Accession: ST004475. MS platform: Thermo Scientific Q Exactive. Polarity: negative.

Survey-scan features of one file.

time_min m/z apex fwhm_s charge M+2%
1.26 299.150 1.7e5 9 - -
1.26 231.124 1.6e5 7 - -
1.26 229.144 1.6e5 8 - -
1.26 247.119 1.6e5 10 - -
1.26 257.103 1.6e5 8 - -
1.26 158.989 1.5e5 15 - -
1.26 261.134 1.5e5 9 - -
1.26 243.160 1.4e5 6 - -
1.26 111.045 1.4e5 16 - -
1.26 207.139 1.4e5 10 - -
1.26 287.150 1.4e5 8 - -
1.26 351.166 1.4e5 6 - -
1.26 287.114 1.3e5 6 - -
1.26 329.161 1.3e5 6 - -
1.26 182.922 1.3e5 2 - -
1.26 389.219 1.3e5 8 - -
1.26 143.035 1.3e5 10 - -
1.26 224.024 1.2e5 10 - -
1.26 301.129 1.2e5 9 - -
1.26 307.140 1.1e5 7 - -
1.26 125.097 1.1e5 9 - -
1.26 209.155 9.5e4 7 - -
1.26 255.124 9.1e4 8 - -
1.27 157.051 3.5e5 10 - -
1.27 275.150 2.9e5 8 - -
1.27 187.061 2.2e5 10 - -
1.27 283.029 2.2e5 10 - -
1.27 381.010 2.2e5 7 - -
1.27 159.939 2.1e5 8 - -
1.27 191.093 2.0e5 9 - -
1.27 157.872 2.0e5 6 - -
1.27 253.145 1.9e5 11 - -
1.27 241.145 1.8e5 6 - -
1.27 220.996 1.6e5 12 - -
1.27 263.012 1.6e5 7 - -
1.27 110.976 1.5e5 7 - -
1.27 345.016 1.4e5 7 - -
1.27 215.129 1.3e5 10 - -
1.27 213.113 1.3e5 15 - -
1.27 92.034 1.2e5 15 - -
